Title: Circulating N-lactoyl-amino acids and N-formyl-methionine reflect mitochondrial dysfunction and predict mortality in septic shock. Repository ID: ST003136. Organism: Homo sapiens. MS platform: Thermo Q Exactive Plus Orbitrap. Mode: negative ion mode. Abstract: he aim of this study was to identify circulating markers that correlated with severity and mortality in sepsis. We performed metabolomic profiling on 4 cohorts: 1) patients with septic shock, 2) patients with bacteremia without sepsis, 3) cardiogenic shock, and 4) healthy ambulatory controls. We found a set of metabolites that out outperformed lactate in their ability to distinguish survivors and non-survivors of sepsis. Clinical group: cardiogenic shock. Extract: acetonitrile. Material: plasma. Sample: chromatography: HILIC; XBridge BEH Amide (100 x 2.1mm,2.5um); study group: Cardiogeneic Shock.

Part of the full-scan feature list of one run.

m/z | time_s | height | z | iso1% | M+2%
256.092 | 367 | 3.6e6 | 1 | 9 | -
250.081 | 367 | 2.0e6 | 1 | 14 | -
168.078 | 367 | 1.6e6 | - | - | -
338.095 | 367 | 1.4e6 | - | - | -
420.098 | 367 | 8.4e5 | - | - | -
328.985 | 370 | 1.6e6 | - | - | -
122.022 | 371 | 2.0e6 | - | - | -
455.014 | 371 | 8.6e5 | - | - | -
288.008 | 373 | 1.6e6 | - | - | -
82.003 | 373 | 9.3e5 | - | - | -
586.975 | 373 | 9.0e5 | - | - | -
127.997 | 373 | 8.4e5 | - | - | -
141.017 | 374 | 7.7e8 | 1 | 5 | 1
387.027 | 374 | 1.2e8 | 1 | 11 | 2
223.020 | 374 | 1.2e8 | 1 | 7 | -
469.030 | 374 | 6.5e7 | 1 | 14 | 3
124.002 | 374 | 2.3e7 | 1 | 4 | -
509.022 | 374 | 5.4e6 | 1 | 14 | 4
127.001 | 374 | 4.8e6 | - | - | -
821.004 | 374 | 3.1e6 | 1 | 24 | -
797.042 | 374 | 2.9e6 | 1 | 28 | 7
903.007 | 374 | 1.9e6 | 1 | 22 | -
697.998 | 374 | 1.4e6 | - | - | -
615.996 | 374 | 1.4e6 | 1 | 16 | -
206.005 | 374 | 1.3e6 | - | - | -
750.980 | 374 | 1.0e6 | - | - | -
696.989 | 374 | 9.8e5 | - | - | -
791.983 | 374 | 9.4e5 | 1 | 17 | -
452.014 | 374 | 8.4e5 | - | - | -
305.024 | 375 | 1.7e8 | - | - | -
551.033 | 375 | 3.2e7 | 1 | 17 | 4
181.010 | 375 | 1.8e7 | 1 | 4 | -
633.036 | 375 | 1.8e7 | 1 | 17 | -
99.007 | 375 | 1.5e7 | - | - | -
345.016 | 375 | 1.3e7 | 1 | 9 | 2
263.013 | 375 | 1.0e7 | 1 | 8 | -
715.039 | 375 | 9.1e6 | 1 | 21 | 6
427.019 | 375 | 8.2e6 | 1 | 12 | 3
574.994 | 375 | 6.9e6 | 1 | 14 | 4
656.997 | 375 | 6.8e6 | 1 | 13 | -
492.991 | 375 | 5.6e6 | 1 | 12 | 3
739.000 | 375 | 4.8e6 | 1 | 19 | 4
410.988 | 375 | 4.8e6 | 1 | 10 | -
307.028 | 375 | 3.1e6 | 1 | 11 | -
591.025 | 375 | 1.7e6 | 1 | 19 | -
370.011 | 375 | 1.7e6 | - | - | -
879.045 | 375 | 1.4e6 | - | - | -
926.968 | 375 | 1.3e6 | - | - | -
668.978 | 375 | 1.3e6 | 1 | 15 | -
709.979 | 375 | 1.2e6 | - | - | -
627.976 | 375 | 1.1e6 | 2 | 40 | -
844.964 | 375 | 1.1e6 | - | - | -
614.986 | 375 | 1.0e6 | - | - | -
762.961 | 375 | 8.7e5 | 1 | 15 | -
532.983 | 376 | 8.0e5 | - | - | -
246.981 | 377 | 1.7e6 | - | - | -
413.171 | 377 | 8.5e5 | - | - | -
179.056 | 378 | 6.0e7 | - | - | -
239.078 | 378 | 3.1e7 | 1 | 9 | -
154.062 | 378 | 2.0e7 | - | - | -
417.038 | 378 | 9.3e6 | 1 | 23 | 10
145.062 | 378 | 6.5e6 | - | - | -
499.041 | 378 | 5.1e6 | 1 | 26 | 14
161.046 | 378 | 4.5e6 | 1 | 5 | -
94.981 | 378 | 4.5e6 | - | - | -
168.078 | 378 | 3.8e6 | - | - | -
107.046 | 378 | 3.1e6 | - | - | -
119.017 | 378 | 2.8e6 | - | - | -
195.051 | 378 | 2.7e6 | - | - | -
581.044 | 378 | 2.5e6 | 1 | 30 | 16
155.002 | 378 | 2.5e6 | - | - | -
92.035 | 378 | 2.1e6 | - | - | -
104.036 | 378 | 2.0e6 | - | - | -
131.046 | 378 | 1.9e6 | - | - | -
174.088 | 378 | 1.6e6 | - | - | -
83.025 | 378 | 1.5e6 | - | - | -
222.062 | 378 | 1.3e6 | - | - | -
131.083 | 378 | 1.2e6 | - | - | -
140.960 | 378 | 1.1e6 | - | - | -
87.009 | 378 | 1.0e6 | - | - | -
663.047 | 378 | 9.8e5 | 1 | 34 | -
113.025 | 378 | 9.7e5 | - | - | -
401.130 | 378 | 8.9e5 | - | - | -
166.984 | 378 | 8.6e5 | - | - | -
185.076 | 378 | 8.4e5 | - | - | -
353.150 | 378 | 7.9e5 | - | - | -
313.053 | 379 | 6.1e7 | 1 | 19 | 13
335.035 | 379 | 2.5e7 | 1 | 19 | 12
156.023 | 379 | 2.2e7 | 2 | 14 | -
157.022 | 379 | 2.8e6 | - | - | -
375.028 | 379 | 2.3e6 | 1 | 19 | 14
315.042 | 381 | 3.4e6 | - | - | -
136.033 | 381 | 3.2e6 | 1 | 5 | 2
343.995 | 381 | 2.5e6 | 1 | 13 | -
291.084 | 381 | 2.3e6 | 1 | 9 | -
649.095 | 381 | 9.2e5 | 1 | 51 | 37
627.113 | 381 | 8.7e5 | 1 | 48 | -
133.014 | 382 | 1.5e6 | - | - | -
99.007 | 384 | 5.6e6 | - | - | -
112.937 | 384 | 1.3e6 | - | - | -
96.960 | 389 | 3.2e6 | - | - | -
200.945 | 392 | 1.5e6 | 1 | 2 | 5
194.928 | 393 | 4.2e7 | - | - | -
98.956 | 393 | 5.2e6 | - | - | -
216.910 | 393 | 4.2e6 | - | - | -
196.923 | 393 | 3.8e6 | - | - | -
118.942 | 393 | 3.6e6 | - | - | -
112.937 | 393 | 2.1e6 | - | - | -
98.965 | 393 | 9.9e5 | - | - | -
336.859 | 393 | 9.0e5 | - | - | -
96.964 | 393 | 8.8e5 | - | - | -
178.963 | 393 | 8.5e5 | - | - | -
97.960 | 393 | 8.5e5 | - | - | -
238.892 | 393 | 7.9e5 | - | - | -
174.938 | 394 | 3.2e6 | - | - | -
129.020 | 395 | 2.1e6 | 1 | 6 | -
173.009 | 395 | 1.4e6 | 1 | 6 | -
85.030 | 395 | 9.4e5 | - | - | -
89.025 | 397 | 1.2e6 | - | - | -
154.062 | 397 | 1.1e6 | - | - | -
315.042 | 398 | 5.3e6 | 1 | 11 | -
136.033 | 398 | 3.4e6 | - | - | -
296.038 | 398 | 1.5e6 | - | - | -
389.051 | 399 | 8.2e6 | 1 | 11 | -
96.960 | 399 | 6.1e6 | - | - | -
101.061 | 399 | 8.8e5 | - | - | -
313.066 | 400 | 6.3e6 | 1 | 11 | -
605.158 | 400 | 1.4e6 | - | - | -
145.038 | 401 | 6.1e6 | - | - | -
583.174 | 401 | 1.6e6 | 1 | 19 | -
145.540 | 401 | 8.9e5 | - | - | -
291.084 | 402 | 1.0e9 | 1 | 10 | 2
329.031 | 402 | 2.0e8 | 1 | 10 | 2
164.012 | 402 | 1.7e8 | 2 | 11 | -
621.121 | 402 | 1.3e7 | 1 | 22 | 5
659.069 | 402 | 8.4e6 | 1 | 24 | 6
329.532 | 402 | 6.0e6 | - | - | -
333.024 | 402 | 3.8e6 | 1 | 13 | -
166.008 | 402 | 3.5e6 | 2 | 14 | -
72.773 | 402 | 2.8e6 | - | - | -
247.094 | 402 | 2.7e6 | 1 | 7 | -
273.073 | 402 | 2.1e6 | 1 | 10 | -
96.960 | 402 | 1.8e6 | - | - | -
721.069 | 402 | 1.5e6 | 1 | 21 | -
951.159 | 402 | 1.3e6 | 1 | 37 | -
165.010 | 402 | 1.1e6 | - | - | -
643.104 | 402 | 1.1e6 | 1 | 19 | -
340.022 | 402 | 1.0e6 | - | - | -
88.040 | 402 | 8.7e5 | - | - | -
187.072 | 402 | 8.6e5 | - | - | -
159.114 | 402 | 8.0e5 | - | - | -
351.013 | 404 | 4.5e6 | 1 | 10 | -
494.049 | 404 | 4.5e6 | 2 | 40 | -
89.025 | 404 | 1.3e6 | - | - | -
164.510 | 404 | 1.2e6 | - | - | -
111.009 | 408 | 2.8e6 | - | - | -
191.020 | 412 | 5.2e7 | 1 | 7 | 1
111.009 | 412 | 3.4e6 | 1 | 5 | -
173.009 | 412 | 1.1e6 | 1 | 8 | -
343.995 | 415 | 4.4e6 | 1 | 11 | -
136.033 | 415 | 1.5e6 | - | - | -
133.014 | 415 | 8.4e5 | 1 | 5 | -
99.007 | 417 | 1.0e6 | - | - | -
315.042 | 418 | 3.8e6 | 1 | 11 | 2
239.017 | 424 | 6.9e6 | 1 | 7 | 9
89.025 | 428 | 1.1e6 | - | - | -
101.061 | 435 | 8.0e5 | - | - | -
89.025 | 460 | 1.1e6 | - | - | -
101.061 | 465 | 7.8e5 | - | - | -
131.083 | 482 | 3.9e6 | - | - | -
255.108 | 484 | 9.6e5 | 1 | 8 | -
173.105 | 486 | 7.9e6 | 1 | 7 | -
131.083 | 487 | 4.9e6 | 1 | 6 | -
315.042 | 489 | 2.3e6 | - | - | -
145.098 | 491 | 1.9e7 | 1 | 0 | -
146.102 | 491 | 1.3e6 | 1 | 2 | -
155.002 | 491 | 8.4e5 | - | - | -
89.025 | 492 | 1.2e6 | - | - | -
172.958 | 508 | 2.2e6 | - | - | -
155.002 | 510 | 8.3e5 | - | - | -
89.025 | 527 | 1.2e6 | - | - | -
344.999 | 541 | 1.0e6 | 1 | 17 | -
191.020 | 545 | 1.0e7 | 1 | 7 | 1
89.025 | 545 | 1.3e6 | - | - | -
343.995 | 546 | 8.9e6 | - | - | -
172.958 | 571 | 2.4e6 | - | - | -
96.970 | 572 | 1.2e6 | - | - | -
155.002 | 589 | 8.7e5 | - | - | -
89.025 | 591 | 1.3e6 | - | - | -
89.025 | 604 | 1.2e6 | - | - | -
89.025 | 626 | 1.2e6 | - | - | -
172.958 | 636 | 2.8e6 | - | - | -
89.025 | 655 | 1.3e6 | - | - | -
172.958 | 657 | 2.7e6 | - | - | -
172.958 | 680 | 3.0e6 | - | - | -
172.958 | 692 | 3.1e6 | - | - | -
172.958 | 706 | 3.2e6 | - | - | -
172.958 | 736 | 3.2e6 | - | - | -
172.958 | 790 | 3.8e6 | - | - | -
195.906 | 818 | 9.1e5 | - | - | -
